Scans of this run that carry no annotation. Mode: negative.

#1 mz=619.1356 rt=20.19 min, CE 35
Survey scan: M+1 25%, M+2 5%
strong (>30%): 601.3066 587.2633 543.3354 471.2184 429.3719
medium (5-30%): 569.3143 525.1865 453.2518 411.1928

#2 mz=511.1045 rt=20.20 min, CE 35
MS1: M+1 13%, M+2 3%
strong (>30%): 318.9536
medium (5-30%): 492.8456 300.9382 233.0323
weak (<5%): 407.1793

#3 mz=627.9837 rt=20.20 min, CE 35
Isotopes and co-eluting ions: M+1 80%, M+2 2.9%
strong (>30%): 437.0853
medium (5-30%): 530.6717 435.8765 332.8964 286.0718 242.0472
weak (<5%): 356.9603 224.0410

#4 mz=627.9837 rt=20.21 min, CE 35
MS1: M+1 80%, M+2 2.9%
strong (>30%): 488.4897 435.7099 379.3616 286.0787 242.1848 224.1365
medium (5-30%): 599.3712 593.2928 566.4611 546.9058 462.2091 438.2649 371.1761

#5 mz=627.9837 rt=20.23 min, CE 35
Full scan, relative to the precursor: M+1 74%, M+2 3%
strong (>30%): 436.0301
medium (5-30%): 610.3788 524.4843 523.5792 498.1989 438.2560 434.7054 420.9420 285.9376 242.2527 230.2684 224.0359 199.7605
weak (<5%): 566.5767 499.1462 331.9724

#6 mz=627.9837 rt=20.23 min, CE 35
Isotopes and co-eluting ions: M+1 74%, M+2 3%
strong (>30%): 437.1033
medium (5-30%): 436.0842 332.8686 286.1049 242.1194
weak (<5%): 574.9832 314.8170 300.1147

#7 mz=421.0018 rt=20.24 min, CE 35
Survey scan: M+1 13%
strong (>30%): 190.9910

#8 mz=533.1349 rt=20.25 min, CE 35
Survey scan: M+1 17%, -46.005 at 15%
strong (>30%): 488.3292 429.0303 343.0828 341.2406
medium (5-30%): 516.1537 514.9045 497.1251 462.1588 445.3680 434.8617 411.2130 383.3623 323.2571 248.1362

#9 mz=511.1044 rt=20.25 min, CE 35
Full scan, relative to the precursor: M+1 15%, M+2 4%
strong (>30%): 319.0064
medium (5-30%): 493.0297 407.1608 301.0292
weak (<5%): 449.1269 162.8077

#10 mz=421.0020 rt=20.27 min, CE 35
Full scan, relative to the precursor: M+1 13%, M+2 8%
strong (>30%): 190.9950
weak (<5%): 402.9942

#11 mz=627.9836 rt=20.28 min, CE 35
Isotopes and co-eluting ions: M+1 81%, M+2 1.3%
strong (>30%): 437.1067
medium (5-30%): 436.0848 286.1873
weak (<5%): 332.9202

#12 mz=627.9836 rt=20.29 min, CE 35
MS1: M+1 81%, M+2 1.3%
strong (>30%): 435.9804 308.1321
medium (5-30%): 555.5610 538.3406 530.4573 465.0869

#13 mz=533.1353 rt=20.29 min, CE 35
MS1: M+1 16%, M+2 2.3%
strong (>30%): 516.0160 515.0662 435.0692 430.3790 341.1020 263.0630
medium (5-30%): 283.1553 191.2031

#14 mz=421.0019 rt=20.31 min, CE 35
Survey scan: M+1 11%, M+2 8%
strong (>30%): 191.0737
medium (5-30%): 403.0251

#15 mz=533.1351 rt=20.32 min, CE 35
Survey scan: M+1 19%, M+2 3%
strong (>30%): 515.2399 487.2283 454.1548 373.1599 341.0240 297.1223 202.0652
medium (5-30%): 392.0706 285.8878 253.0234

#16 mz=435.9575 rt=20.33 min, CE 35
strong (>30%): 417.8906 392.0669 332.0827 301.8361 258.0007
medium (5-30%): 391.4605 345.8971 308.1320 287.8795 244.0203 199.9180
weak (<5%): 399.9925 373.7829 345.1514 329.9202 285.8159 214.0049

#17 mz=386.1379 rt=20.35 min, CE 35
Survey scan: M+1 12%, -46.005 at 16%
strong (>30%): 340.1715
medium (5-30%): 339.2945

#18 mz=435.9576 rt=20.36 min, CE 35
strong (>30%): 417.8983 392.0115 332.0624 301.8123 257.9915
medium (5-30%): 345.8009 330.0135 308.1853 288.0787 285.8844 243.8721 199.9962
weak (<5%): 399.9714 303.7512 289.9466

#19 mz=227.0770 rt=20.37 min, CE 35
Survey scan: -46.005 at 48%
strong (>30%): 180.9844

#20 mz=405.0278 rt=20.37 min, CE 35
strong (>30%): 191.0018
medium (5-30%): 387.0178 300.9753
weak (<5%): 368.8568 283.0052

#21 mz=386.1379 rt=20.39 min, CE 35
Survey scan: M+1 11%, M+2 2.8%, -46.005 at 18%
strong (>30%): 340.1786
medium (5-30%): 339.1904

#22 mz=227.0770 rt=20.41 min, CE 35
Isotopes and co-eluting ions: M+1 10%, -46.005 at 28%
strong (>30%): 181.0247

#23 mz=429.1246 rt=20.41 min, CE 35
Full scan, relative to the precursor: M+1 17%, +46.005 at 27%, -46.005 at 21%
strong (>30%): 383.0486
medium (5-30%): 341.2752 339.3280
weak (<5%): 411.0890

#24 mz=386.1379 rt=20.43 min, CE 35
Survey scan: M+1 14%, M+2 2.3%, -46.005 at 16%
strong (>30%): 340.2676
medium (5-30%): 339.2686

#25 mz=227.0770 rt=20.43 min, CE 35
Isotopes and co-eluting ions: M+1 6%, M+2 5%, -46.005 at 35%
strong (>30%): 181.0548
weak (<5%): 208.9410

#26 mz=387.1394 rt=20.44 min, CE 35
strong (>30%): 341.2581 340.3144
medium (5-30%): 339.5078

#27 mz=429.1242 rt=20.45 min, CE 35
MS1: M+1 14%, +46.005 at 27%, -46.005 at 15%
strong (>30%): 383.1220 339.1635
medium (5-30%): 341.2697
weak (<5%): 236.9996 191.0833

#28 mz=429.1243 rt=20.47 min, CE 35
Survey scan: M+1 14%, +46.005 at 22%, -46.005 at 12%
strong (>30%): 383.1397 339.2153
medium (5-30%): 341.2507 237.0245
weak (<5%): 411.0257

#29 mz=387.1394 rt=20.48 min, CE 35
strong (>30%): 341.2682 340.3540
weak (<5%): 339.1456

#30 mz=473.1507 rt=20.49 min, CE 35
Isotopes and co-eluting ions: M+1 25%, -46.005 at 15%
strong (>30%): 455.3784 453.1767 429.1687 400.9506 389.1652 383.3354 344.2542 343.3326 341.0965 322.1993 133.0366
medium (5-30%): 437.2602 388.2084 387.2115 342.0617 340.2937 311.0519 179.0506

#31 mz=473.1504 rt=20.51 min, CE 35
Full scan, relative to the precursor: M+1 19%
strong (>30%): 455.4207 453.2943 426.9443 342.0662 132.9246
medium (5-30%): 398.9270 389.1735 387.3138 384.8508 383.4360 368.9214 366.9288 351.0098 343.2834 341.0544 269.1499 257.0239 250.0943

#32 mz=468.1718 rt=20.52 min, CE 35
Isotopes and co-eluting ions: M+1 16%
strong (>30%): 423.0768 385.0319 339.1562
weak (<5%): 340.2035

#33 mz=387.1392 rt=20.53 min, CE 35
strong (>30%): 341.1792 340.2788
medium (5-30%): 339.3434

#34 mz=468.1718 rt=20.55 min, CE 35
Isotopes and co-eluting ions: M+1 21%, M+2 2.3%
strong (>30%): 339.2529

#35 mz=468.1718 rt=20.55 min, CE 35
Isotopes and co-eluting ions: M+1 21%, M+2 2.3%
strong (>30%): 423.0284 385.0471 339.2383
medium (5-30%): 340.2360
weak (<5%): 249.1116

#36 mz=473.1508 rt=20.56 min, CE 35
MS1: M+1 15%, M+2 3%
strong (>30%): 453.3158 426.8785 343.3125 342.1579 341.2167 132.9241
medium (5-30%): 464.5123 455.8900 455.2520 429.1088 428.2815 401.2558 389.2965 383.2996 369.2534 356.2493 285.1268 268.9402

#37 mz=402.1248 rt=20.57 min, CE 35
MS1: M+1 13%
strong (>30%): 384.1106 303.9841
medium (5-30%): 358.0044 355.9228 310.1957 139.9460 138.9690 133.0740

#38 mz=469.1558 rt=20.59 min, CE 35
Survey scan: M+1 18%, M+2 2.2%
strong (>30%): 339.2232
medium (5-30%): 422.9809 385.0410
weak (<5%): 340.3336

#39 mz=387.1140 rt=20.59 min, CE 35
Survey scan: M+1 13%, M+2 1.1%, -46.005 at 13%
strong (>30%): 341.1600 340.2613
medium (5-30%): 339.2934

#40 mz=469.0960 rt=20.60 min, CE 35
strong (>30%): 339.2464
medium (5-30%): 422.9726 384.9922
weak (<5%): 383.1915

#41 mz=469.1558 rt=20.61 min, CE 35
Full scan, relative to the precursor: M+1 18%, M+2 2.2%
strong (>30%): 341.1798 340.2565 339.1909
medium (5-30%): 451.8972 426.0672 385.2414 307.2565
weak (<5%): 422.9895 410.2615 391.0818 386.1982 280.1896 271.3049

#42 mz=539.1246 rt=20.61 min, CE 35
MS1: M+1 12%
strong (>30%): 521.2053 503.3025 501.3782 493.0211 198.8664
medium (5-30%): 522.3751 455.3235 449.1609 447.0153 441.1407 426.0305 409.1788 365.4495 325.1010 291.0793 271.1199 197.0099 173.1433

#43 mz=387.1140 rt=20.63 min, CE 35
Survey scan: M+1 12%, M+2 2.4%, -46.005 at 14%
strong (>30%): 341.1688 340.2116
medium (5-30%): 339.1647

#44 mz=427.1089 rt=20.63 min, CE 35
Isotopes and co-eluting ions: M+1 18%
strong (>30%): 383.1436
weak (<5%): 341.2124 339.1531

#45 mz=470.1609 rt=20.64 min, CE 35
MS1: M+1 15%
strong (>30%): 341.3044 339.2056
medium (5-30%): 452.1621 340.3340 218.9435
weak (<5%): 423.1805 379.8473 359.3075 296.8564

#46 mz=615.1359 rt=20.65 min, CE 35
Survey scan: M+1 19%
strong (>30%): 486.1591 342.0947 308.0699 272.0807
medium (5-30%): 597.3448 306.0690 290.0369 254.1837
weak (<5%): 179.0437

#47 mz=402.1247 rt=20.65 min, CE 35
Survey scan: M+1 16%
strong (>30%): 384.1406 356.2043 298.3222 139.0358
medium (5-30%): 334.2819 314.9564 309.9168 247.0948 215.2109

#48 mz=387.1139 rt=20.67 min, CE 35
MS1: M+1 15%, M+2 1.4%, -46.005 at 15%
strong (>30%): 341.1779
medium (5-30%): 340.4033
weak (<5%): 339.2714

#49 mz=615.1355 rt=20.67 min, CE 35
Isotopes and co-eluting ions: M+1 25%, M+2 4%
strong (>30%): 486.2622 342.0205 308.0849 272.0737
medium (5-30%): 597.2452 306.1762 254.1796
weak (<5%): 290.0749 210.1718 179.0822

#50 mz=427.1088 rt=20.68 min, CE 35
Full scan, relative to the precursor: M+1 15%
strong (>30%): 383.1761
weak (<5%): 341.1652

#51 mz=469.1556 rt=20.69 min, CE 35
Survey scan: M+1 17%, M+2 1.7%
strong (>30%): 341.2607 339.2318
medium (5-30%): 451.9419 386.2197 340.2430 335.1164
weak (<5%): 410.0930 360.2371

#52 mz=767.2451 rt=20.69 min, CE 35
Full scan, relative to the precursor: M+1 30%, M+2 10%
strong (>30%): 749.3555 669.1043 426.6597

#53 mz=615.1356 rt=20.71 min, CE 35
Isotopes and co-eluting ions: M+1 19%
strong (>30%): 486.2029 342.1232 308.0956 272.1729
medium (5-30%): 597.1507 306.1842 254.1592
weak (<5%): 290.1846 210.0805

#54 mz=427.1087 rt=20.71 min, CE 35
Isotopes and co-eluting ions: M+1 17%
strong (>30%): 383.2066
weak (<5%): 341.2323

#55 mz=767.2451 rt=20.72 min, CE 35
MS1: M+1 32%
strong (>30%): 735.2553 720.6876 716.6191 425.2557

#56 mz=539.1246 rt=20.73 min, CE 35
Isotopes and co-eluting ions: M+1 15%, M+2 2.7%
strong (>30%): 521.1738 503.3159 493.5771 492.9067 479.3342 447.1718 409.0076 345.9357 198.9118
medium (5-30%): 338.8972 259.0979 172.9810

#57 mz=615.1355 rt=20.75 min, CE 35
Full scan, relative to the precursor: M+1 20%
strong (>30%): 486.1702 342.0451 308.0545 272.1375
medium (5-30%): 597.1868 487.1698 309.1154 306.1962 290.0536 254.0992
weak (<5%): 598.2330 343.0732 273.2038

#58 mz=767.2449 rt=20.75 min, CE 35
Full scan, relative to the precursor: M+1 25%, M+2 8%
strong (>30%): 721.1768 669.1857 425.0715 294.3300

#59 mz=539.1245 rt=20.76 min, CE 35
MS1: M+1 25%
strong (>30%): 522.2943 521.2317 503.2480 462.9270 408.4366 407.3565
medium (5-30%): 495.3642 492.9871 427.6712 394.0328 256.3004 199.2079

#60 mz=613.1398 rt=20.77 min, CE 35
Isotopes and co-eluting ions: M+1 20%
strong (>30%): 595.1920 484.2054 340.0285 308.1224 306.1886 272.1891
medium (5-30%): 304.0828 254.0876 179.0764
weak (<5%): 290.0849 288.1969

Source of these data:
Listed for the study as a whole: Petroselinum crispum, blank sample
Acquired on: LTQ-FT (Thermo Fisher Scientific)
This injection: treatment: cultivation shelf grown, 34S labeled; tissue: root; cultivar: Paramount; organism: Petroselinum crispum
Project: LC-MS analysis of parsley
Repository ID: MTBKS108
